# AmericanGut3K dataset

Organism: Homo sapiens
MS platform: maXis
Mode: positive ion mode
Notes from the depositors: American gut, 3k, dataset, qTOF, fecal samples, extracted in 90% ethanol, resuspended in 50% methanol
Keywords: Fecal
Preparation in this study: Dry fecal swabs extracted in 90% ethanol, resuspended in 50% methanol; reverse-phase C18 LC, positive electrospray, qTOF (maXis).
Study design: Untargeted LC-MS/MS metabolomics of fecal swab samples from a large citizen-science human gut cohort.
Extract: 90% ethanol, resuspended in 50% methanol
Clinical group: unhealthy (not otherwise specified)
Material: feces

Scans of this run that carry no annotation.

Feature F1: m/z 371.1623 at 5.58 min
(99.0420; 7) (144.0912; 6) (196.0347; 6) (227.1383; 6) (227.9834; 7) (229.1387; 9) (235.1663; 7) (268.2628; 8) (349.9987; 6) (371.1633; 100)

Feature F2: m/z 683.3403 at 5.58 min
(135.1232; 9) (357.1487; 73) (358.1513; 13) (371.1635; 100) (403.3317; 8) (563.2949; 10) (621.2969; 11) (681.2587; 10) (681.3350; 13) (681.4579; 17)

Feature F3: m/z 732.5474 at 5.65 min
(117.0912; 49) (223.0581; 22) (291.2171; 27) (302.0484; 22) (317.0724; 21) (367.1447; 21) (371.1578; 24) (432.2263; 21) (483.7997; 21) (732.5392; 100)

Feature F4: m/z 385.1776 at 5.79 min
(91.0554; 10) (121.0985; 10) (175.1102; 10) (268.2621; 14) (314.1172; 11) (341.2036; 11) (367.3541; 12) (372.2812; 8) (381.2018; 9) (385.1788; 100)

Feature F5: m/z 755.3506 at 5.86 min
(253.2020; 14) (455.2518; 17) (513.2851; 14) (573.3117; 19) (635.3083; 22) (693.3531; 17) (695.3246; 33) (731.3538; 15) (753.3747; 75) (755.3491; 100)

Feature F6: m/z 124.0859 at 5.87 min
(107.0605; 7) (124.0866; 100)

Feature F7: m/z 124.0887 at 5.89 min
(84.0346; 5) (124.0867; 100)

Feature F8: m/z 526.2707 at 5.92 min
(147.1155; 20) (203.1801; 16) (346.2129; 22) (403.2560; 20) (405.2210; 76) (465.2466; 51) (466.2411; 24) (523.2863; 42) (524.2988; 18) (526.2706; 100)

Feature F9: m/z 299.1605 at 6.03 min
(80.9499; 6) (93.0700; 5) (127.0742; 7) (141.1255; 5) (235.1603; 9) (250.9553; 5) (282.2802; 11) (283.1735; 9) (297.1290; 7) (299.1631; 100)

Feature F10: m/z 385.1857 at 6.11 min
(89.0611; 71) (133.0660; 91) (147.1166; 54) (163.1458; 57) (205.1552; 39) (212.9762; 54) (223.1292; 36) (235.1363; 38) (302.8407; 100) (360.2330; 73)

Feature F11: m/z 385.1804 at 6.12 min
(81.0694; 6) (114.0123; 11) (117.0749; 6) (121.0594; 7) (166.0923; 9) (206.1956; 6) (214.1120; 9) (345.7910; 6) (381.1302; 7) (385.1797; 100)

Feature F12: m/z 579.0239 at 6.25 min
(85.0999; 53) (89.0591; 66) (127.1464; 23) (133.0853; 100) (166.0903; 32) (177.1100; 46) (210.1180; 30) (311.1982; 28) (573.6865; 26) (579.0200; 68)

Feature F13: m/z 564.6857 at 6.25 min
(85.1002; 48) (89.0582; 100) (121.0642; 23) (133.0856; 67) (177.1122; 65) (188.1022; 25) (210.1180; 34) (291.2324; 24) (407.2009; 26) (564.6824; 37)

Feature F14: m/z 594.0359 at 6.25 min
(85.0994; 34) (89.0584; 87) (121.0638; 26) (133.0855; 100) (177.1097; 52) (188.1048; 34) (247.2042; 25) (291.2330; 25) (333.2125; 24) (594.0339; 74)

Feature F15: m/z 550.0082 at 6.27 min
(85.0996; 75) (89.0580; 98) (121.0641; 35) (124.0803; 27) (133.0854; 100) (166.0909; 28) (177.1114; 43) (188.1023; 43) (333.2142; 29) (550.0047; 35)

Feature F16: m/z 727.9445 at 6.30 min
(89.0590; 16) (133.0851; 22) (177.1125; 10) (221.1399; 7) (291.2348; 10) (716.9530; 8) (724.9600; 62) (725.4598; 58) (725.9614; 28) (727.9381; 100)

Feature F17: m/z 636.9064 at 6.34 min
(87.0421; 9) (89.0580; 16) (133.0856; 29) (177.1109; 41) (565.3152; 10) (628.3929; 14) (628.8967; 11) (634.4230; 26) (634.9305; 12) (636.9072; 100)

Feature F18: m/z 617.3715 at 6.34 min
(89.0593; 13) (133.0841; 13) (247.9308; 11) (269.9361; 12) (475.9987; 12) (540.0063; 15) (606.8796; 11) (614.8911; 36) (615.3944; 31) (617.3707; 100)

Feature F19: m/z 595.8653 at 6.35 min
(89.0576; 17) (121.0627; 9) (133.0837; 17) (177.1121; 20) (221.1396; 10) (291.2294; 13) (584.3601; 9) (592.8774; 22) (593.3811; 20) (595.8607; 100)

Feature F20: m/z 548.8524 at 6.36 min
(89.0589; 72) (121.0627; 48) (133.0848; 76) (221.1389; 44) (243.1516; 36) (247.2017; 37) (477.2658; 31) (540.3386; 50) (540.8438; 37) (548.8527; 100)

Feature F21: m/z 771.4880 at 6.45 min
(89.0590; 3) (181.1084; 2) (184.0733; 3) (199.1005; 2) (248.2083; 3) (686.3890; 2) (709.3990; 3) (768.5142; 2) (769.4060; 3) (771.4865; 100)

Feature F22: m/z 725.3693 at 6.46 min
(89.0582; 16) (291.2287; 13) (425.2700; 13) (485.2868; 13) (665.3533; 19) (666.3622; 12) (722.5054; 32) (723.3969; 29) (723.5043; 31) (725.3775; 100)

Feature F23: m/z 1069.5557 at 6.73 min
(649.3496; 36) (709.3980; 67) (769.4135; 61) (829.4357; 58) (830.4440; 33) (889.4617; 52) (949.4808; 33) (950.4901; 30) (1009.4913; 100) (1067.5516; 88)

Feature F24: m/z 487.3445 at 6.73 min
(123.1146; 48) (151.0746; 39) (215.1426; 38) (233.2454; 59) (251.0383; 43) (351.2796; 38) (410.2843; 45) (413.2876; 100) (419.2225; 39) (485.3493; 57)

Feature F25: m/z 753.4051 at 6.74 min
(332.1857; 7) (573.3406; 10) (631.3732; 8) (633.3607; 20) (691.3992; 12) (693.3869; 24) (737.7615; 7) (751.4240; 22) (751.5101; 20) (753.3973; 100)

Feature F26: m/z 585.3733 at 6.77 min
(89.0596; 31) (133.0881; 42) (177.1102; 36) (402.2724; 19) (574.3770; 25) (582.3351; 82) (582.8923; 61) (583.3392; 45) (583.3969; 31) (585.3709; 100)

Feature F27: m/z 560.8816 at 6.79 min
(89.0570; 47) (133.0854; 96) (177.1115; 47) (188.1039; 33) (221.1413; 34) (254.1403; 33) (323.7326; 37) (552.3759; 47) (552.8683; 70) (560.8838; 100)

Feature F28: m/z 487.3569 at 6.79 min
(123.1201; 4) (124.0841; 4) (142.9528; 4) (179.0874; 5) (305.1585; 4) (463.2280; 5) (469.3216; 4) (484.9513; 5) (485.3706; 5) (487.3635; 100)

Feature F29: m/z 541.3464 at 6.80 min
(89.0578; 29) (117.0930; 7) (133.0831; 10) (144.0762; 6) (177.1123; 13) (301.2081; 5) (439.7824; 6) (530.3529; 14) (539.3777; 13) (541.3470; 100)

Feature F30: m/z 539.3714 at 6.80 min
(87.0427; 46) (89.0606; 100) (133.0851; 43) (276.1603; 35) (323.2323; 37) (439.2542; 50) (530.3546; 53) (530.8510; 54) (531.3670; 36) (533.9311; 31)

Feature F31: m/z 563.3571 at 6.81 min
(87.0449; 11) (89.0576; 25) (133.0843; 19) (165.0950; 11) (276.1570; 15) (377.2100; 15) (560.3683; 12) (560.3979; 12) (561.4071; 19) (563.3591; 100)

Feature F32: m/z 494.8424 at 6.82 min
(89.0580; 100) (133.0877; 75) (146.0933; 41) (166.0882; 30) (177.1107; 36) (232.1292; 42) (254.1494; 30) (375.2490; 41) (395.2268; 46) (486.3343; 55)

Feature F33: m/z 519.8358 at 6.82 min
(89.0586; 23) (133.0853; 10) (177.1125; 12) (188.1024; 11) (232.1323; 18) (233.1326; 9) (279.2024; 10) (508.3380; 29) (517.3601; 11) (519.8343; 100)

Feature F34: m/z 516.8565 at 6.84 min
(133.0836; 79) (166.0894; 54) (177.1098; 57) (221.1308; 50) (232.1320; 53) (417.2441; 77) (417.7525; 73) (508.3374; 65) (508.8488; 52) (516.8632; 100)

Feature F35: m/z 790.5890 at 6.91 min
(85.0995; 7) (89.0593; 18) (133.0846; 20) (177.1096; 5) (184.0760; 10) (673.3727; 6) (773.5479; 6) (774.5563; 7) (787.4642; 6) (790.5865; 100)

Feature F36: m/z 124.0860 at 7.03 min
(123.0912; 14) (124.0061; 5) (124.0308; 5) (124.0849; 100)

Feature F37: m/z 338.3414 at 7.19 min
(111.1173; 9) (125.1349; 6) (149.1375; 7) (196.9691; 7) (209.1944; 9) (226.2122; 8) (235.2143; 7) (296.1455; 7) (322.3188; 8) (338.3441; 100)

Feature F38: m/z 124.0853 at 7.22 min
(83.0596; 3) (84.0467; 5) (84.0599; 5) (90.9471; 3) (124.0870; 100)

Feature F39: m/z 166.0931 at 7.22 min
(124.0846; 100) (125.0709; 9) (125.0854; 14)

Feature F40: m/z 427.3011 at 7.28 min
(80.9463; 6) (111.0354; 9) (115.0889; 7) (128.9516; 7) (176.0752; 7) (207.2288; 9) (311.3177; 7) (336.2911; 6) (424.9839; 7) (427.2999; 100)

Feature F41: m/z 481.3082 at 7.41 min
(89.0588; 13) (91.0500; 8) (109.0983; 10) (177.1114; 9) (211.2470; 11) (218.1600; 8) (283.2627; 37) (371.2064; 11) (385.2805; 8) (481.3071; 100)

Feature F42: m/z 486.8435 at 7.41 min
(87.0405; 39) (89.0606; 59) (122.0623; 32) (124.0777; 25) (133.0851; 100) (177.1107; 61) (210.1153; 44) (299.3032; 28) (373.2104; 36) (478.3307; 48)

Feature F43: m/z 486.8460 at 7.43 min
(89.0560; 35) (133.0836; 54) (177.1040; 27) (188.1046; 48) (221.1432; 26) (373.2166; 100) (377.2135; 22) (478.3347; 48) (478.8355; 62) (486.8400; 22)

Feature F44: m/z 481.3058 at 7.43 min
(89.0589; 28) (133.0876; 15) (144.0775; 11) (156.1805; 10) (166.0930; 18) (210.1103; 9) (221.1382; 9) (283.2713; 21) (306.2253; 9) (481.3038; 100)

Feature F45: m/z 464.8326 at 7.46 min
(89.0597; 98) (133.0839; 79) (134.0871; 43) (144.0716; 42) (188.1047; 64) (199.1263; 51) (210.1142; 75) (232.1216; 49) (340.2216; 47) (351.1989; 100)

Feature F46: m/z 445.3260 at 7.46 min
(83.0842; 51) (89.0573; 82) (102.0334; 33) (133.0877; 100) (146.0924; 64) (155.0967; 67) (177.1169; 68) (243.1502; 35) (364.9221; 37) (443.3346; 48)

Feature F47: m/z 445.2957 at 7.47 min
(80.0541; 8) (89.0594; 19) (133.0833; 10) (146.0951; 5) (155.0951; 10) (177.1114; 21) (284.2752; 5) (340.9188; 5) (443.3246; 8) (445.2963; 100)

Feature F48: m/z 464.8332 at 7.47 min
(155.0148; 84) (188.1083; 80) (210.1149; 84) (239.1533; 75) (351.1739; 75) (351.7160; 95) (407.1805; 75) (427.3664; 82) (456.8049; 98) (456.8404; 100)

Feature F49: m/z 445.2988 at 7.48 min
(86.0933; 7) (89.0593; 14) (130.0783; 7) (133.0896; 12) (155.0997; 8) (205.2033; 8) (281.1532; 7) (434.3076; 12) (443.3366; 13) (445.2963; 100)

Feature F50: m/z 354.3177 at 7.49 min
(79.0178; 9) (111.1215; 13) (113.0759; 13) (147.0856; 12) (149.1026; 14) (313.2923; 24) (314.3081; 16) (331.2974; 100) (332.3050; 26) (354.3184; 39)

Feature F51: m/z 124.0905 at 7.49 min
(82.0655; 5) (83.0600; 3) (98.0585; 5) (124.0867; 100)

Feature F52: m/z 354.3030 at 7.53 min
(95.0139; 12) (101.0416; 19) (117.0711; 20) (131.0905; 15) (253.2972; 12) (313.2933; 35) (314.2915; 14) (331.3056; 100) (332.3081; 14) (333.3056; 20)

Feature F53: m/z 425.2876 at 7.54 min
(89.0643; 7) (109.0930; 5) (134.0875; 5) (170.0411; 5) (199.1231; 6) (211.0479; 6) (273.1361; 6) (385.2924; 6) (409.1810; 6) (425.2830; 100)

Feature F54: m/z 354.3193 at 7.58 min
(77.0037; 12) (113.0763; 15) (127.0947; 13) (131.0894; 21) (145.0999; 12) (313.2863; 11) (331.3009; 100) (332.3261; 23) (350.3146; 13) (354.3157; 46)

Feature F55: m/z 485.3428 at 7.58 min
(104.1070; 4) (113.0950; 4) (133.0876; 4) (173.1337; 4) (195.0154; 5) (231.2064; 4) (268.1358; 4) (365.0545; 5) (465.3660; 4) (485.3445; 100)

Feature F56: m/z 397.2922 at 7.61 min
(147.0900; 54) (151.0114; 46) (181.0925; 100) (307.1546; 44) (380.3244; 58) (393.0516; 48) (395.2101; 33) (395.4033; 44)

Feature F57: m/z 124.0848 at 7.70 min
(106.0754; 4) (124.0859; 100)

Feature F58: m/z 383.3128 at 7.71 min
(83.0859; 7) (219.1758; 3) (338.3424; 7) (342.3369; 3) (364.3150; 3) (364.3830; 3) (381.2321; 5) (381.3054; 3) (383.3153; 100)

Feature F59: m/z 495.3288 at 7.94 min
(89.0608; 8) (168.0325; 9) (175.1289; 9) (207.1276; 10) (309.1515; 6) (311.2954; 57) (315.2308; 10) (486.7539; 8) (493.2755; 7) (495.3235; 100)

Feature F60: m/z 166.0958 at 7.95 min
(120.0766; 6) (124.0875; 40) (125.0925; 8) (126.0643; 11) (140.1424; 8) (166.0962; 100)

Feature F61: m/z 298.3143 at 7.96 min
(83.0827; 7) (185.8701; 9) (213.1305; 11) (242.8758; 10) (255.2902; 8) (256.2581; 61) (257.2662; 11) (263.2416; 9) (296.2906; 13) (298.3119; 100)

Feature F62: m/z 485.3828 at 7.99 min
(91.0500; 7) (95.0843; 6) (128.0755; 7) (170.0839; 7) (175.1305; 7) (263.1167; 8) (265.0596; 9) (326.2713; 7) (425.2523; 8) (485.3770; 100)

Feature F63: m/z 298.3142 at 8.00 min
(90.9763; 5) (99.1165; 8) (137.0931; 5) (256.2742; 12) (263.2122; 4) (280.2937; 6) (298.3112; 100)

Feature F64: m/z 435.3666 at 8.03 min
(98.9836; 100) (103.0510; 7) (116.9984; 9) (180.9794; 5) (198.0075; 6) (267.1680; 13) (283.2693; 6) (419.3625; 6) (429.2903; 7) (433.2913; 20)

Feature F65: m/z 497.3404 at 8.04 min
(90.9762; 10) (274.9640; 8) (387.3069; 8) (391.3011; 8) (494.5621; 33) (495.2798; 7) (495.3566; 14) (495.5711; 11) (495.8291; 13) (497.3453; 100)

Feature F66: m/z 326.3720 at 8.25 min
(98.9875; 56) (123.1191; 63) (130.0668; 84) (132.0911; 60) (177.0931; 77) (184.9639; 100) (213.1720; 72) (228.8931; 81) (282.3285; 74) (285.2870; 79)

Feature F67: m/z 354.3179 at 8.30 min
(75.0275; 14) (77.0028; 20) (95.0171; 16) (99.0589; 16) (117.0735; 14) (313.2930; 15) (314.2940; 29) (331.2990; 100) (332.3036; 28) (354.3151; 37)

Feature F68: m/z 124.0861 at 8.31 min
(83.0585; 2) (124.0860; 100)

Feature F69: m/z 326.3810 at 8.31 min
(98.9839; 7) (123.0746; 9) (126.0679; 6) (149.1294; 6) (161.1091; 6) (186.2249; 28) (283.1869; 9) (290.7444; 8) (324.3189; 10) (326.3782; 100)

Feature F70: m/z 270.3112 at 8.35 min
(85.1012; 7) (95.0862; 10) (123.1148; 5) (215.0707; 6) (219.0921; 5) (226.2476; 5) (251.2021; 6) (270.3138; 100)

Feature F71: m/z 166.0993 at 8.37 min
(124.0852; 67) (125.0713; 19) (166.0972; 100)

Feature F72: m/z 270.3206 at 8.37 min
(85.0964; 11) (149.1353; 5) (227.1263; 8) (268.1096; 9) (270.3174; 100)

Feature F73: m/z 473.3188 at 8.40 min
(172.9621; 13) (173.0304; 11) (249.0690; 76) (305.1315; 31) (306.1306; 11) (361.1965; 100) (362.1965; 32) (417.2529; 89) (471.3307; 12) (473.3253; 54)

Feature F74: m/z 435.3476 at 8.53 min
(98.9841; 100) (116.9944; 8) (169.0758; 5) (179.0036; 6) (213.0038; 13) (233.1637; 5) (247.0107; 4) (251.0542; 4) (281.1031; 5) (413.8232; 5)

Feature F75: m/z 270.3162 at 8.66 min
(191.1045; 7) (211.0854; 4) (229.2079; 6) (235.1609; 6) (243.1085; 3) (255.1600; 3) (270.3181; 100)

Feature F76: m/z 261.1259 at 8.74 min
(138.1037; 88) (156.1330; 84) (175.9842; 100) (186.1572; 76) (188.0677; 80)

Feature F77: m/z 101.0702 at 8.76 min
(100.0748; 95) (100.8503; 5) (101.0706; 100)

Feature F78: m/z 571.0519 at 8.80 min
(117.0897; 38) (158.9658; 11) (165.0709; 9) (175.1390; 10) (233.1748; 13) (265.2878; 15) (273.1887; 9) (554.4492; 12) (568.5751; 24) (571.0542; 100)

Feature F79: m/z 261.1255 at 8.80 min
(106.0493; 63) (146.0590; 61) (163.0728; 74) (176.0677; 100) (183.0830; 50) (188.0735; 74) (202.1162; 68) (213.8974; 68) (220.1858; 58) (229.1081; 63)

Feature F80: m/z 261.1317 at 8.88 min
(90.9787; 8) (101.0676; 7) (175.0636; 15) (217.1597; 5) (219.0955; 5) (220.8777; 6) (243.8809; 6) (261.1309; 100)

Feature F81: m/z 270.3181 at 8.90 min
(85.0990; 25) (98.0671; 7) (181.1497; 7) (184.0889; 8) (184.8877; 6) (198.1182; 7) (230.1480; 7) (254.2523; 13) (270.3143; 100)

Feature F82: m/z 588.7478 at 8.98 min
(117.0884; 70) (186.1251; 55) (215.1499; 100) (233.1735; 70) (267.2344; 53) (273.1968; 59) (310.3063; 81) (438.7992; 61) (586.0540; 75) (586.4719; 69)

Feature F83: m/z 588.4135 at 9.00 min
(81.0303; 100) (101.0579; 30) (117.0912; 75) (177.0697; 55) (186.1246; 76) (250.8608; 38) (250.8991; 30) (322.9025; 32) (367.9802; 33) (391.1650; 36)

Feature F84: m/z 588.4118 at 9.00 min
(157.1074; 28) (175.1318; 28) (215.1535; 38) (233.1726; 32) (244.1656; 38) (273.1848; 29) (310.3066; 38) (314.2176; 27) (558.0285; 48) (586.0468; 100)

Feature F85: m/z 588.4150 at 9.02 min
(81.0282; 28) (87.0431; 79) (101.0947; 30) (117.0897; 42) (175.1330; 29) (215.1463; 36) (244.1671; 100) (305.8788; 32) (583.6877; 33) (585.3997; 35)

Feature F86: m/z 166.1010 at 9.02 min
(83.0613; 6) (84.0416; 11) (124.0853; 100) (125.1042; 6) (142.9658; 6) (148.0887; 7) (150.0650; 4)

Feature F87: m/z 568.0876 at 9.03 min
(117.0895; 66) (137.1059; 26) (146.1123; 46) (175.1311; 60) (233.1739; 48) (282.2790; 57) (310.3111; 60) (327.3359; 40) (565.5671; 100) (566.5679; 31)

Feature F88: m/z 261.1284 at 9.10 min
(90.9719; 65) (188.0709; 85) (189.0698; 96) (219.0660; 96) (259.1143; 100)

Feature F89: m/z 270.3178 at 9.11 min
(85.0982; 4) (134.9519; 5) (207.8185; 5) (212.1008; 4) (227.2502; 3) (229.1458; 4) (230.1348; 7) (270.3163; 100)

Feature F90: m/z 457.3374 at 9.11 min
(187.0381; 8) (190.8911; 4) (266.1463; 8) (290.1450; 5) (303.8246; 5) (411.2758; 6) (454.3206; 5) (455.3401; 17) (457.3431; 100)

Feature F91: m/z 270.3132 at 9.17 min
(113.1315; 8) (120.0665; 8) (151.1079; 5) (189.1125; 6) (190.0610; 5) (230.1417; 19) (270.3129; 100)

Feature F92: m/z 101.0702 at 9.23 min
(94.0090; 5) (101.0695; 100)

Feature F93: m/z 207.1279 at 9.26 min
(83.0600; 15) (110.0187; 11) (124.0827; 16) (148.0882; 57) (150.0638; 18) (150.1010; 15) (165.0560; 21) (165.1158; 100) (166.0998; 21) (181.1025; 23)

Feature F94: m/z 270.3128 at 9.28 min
(86.0952; 3) (149.1370; 3) (170.1516; 3) (212.1154; 3) (213.1784; 3) (230.1378; 7) (231.1108; 5) (270.3150; 100)

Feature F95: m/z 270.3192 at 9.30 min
(83.0830; 5) (99.1164; 4) (169.1220; 4) (196.0703; 3) (212.0981; 3) (215.0793; 3) (226.2480; 3) (230.1427; 6) (254.2593; 5) (270.3152; 100)

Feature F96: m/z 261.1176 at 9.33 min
(125.0859; 93) (128.0650; 86) (146.0588; 100) (149.9276; 100) (150.0617; 83) (160.0363; 72) (173.0842; 66) (189.0834; 86) (225.0097; 72) (230.1236; 86)

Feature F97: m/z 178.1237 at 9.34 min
(91.0531; 7) (95.0556; 5) (118.0649; 7) (119.0504; 16) (123.0801; 7) (126.0671; 6) (136.0868; 6) (136.1009; 7) (138.0877; 5) (178.1243; 100)

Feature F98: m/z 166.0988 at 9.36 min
(82.0626; 2) (83.0595; 6) (107.0537; 3) (121.0610; 4) (124.0851; 68) (124.1141; 2) (125.0807; 11) (148.0902; 8) (166.0963; 100)

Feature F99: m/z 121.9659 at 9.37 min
(81.0436; 19) (82.0618; 21) (121.9669; 100)

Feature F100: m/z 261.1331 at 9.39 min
(90.9730; 3) (148.0690; 5) (188.0768; 5) (201.0705; 4) (204.1418; 4) (243.1725; 3) (261.1303; 100)
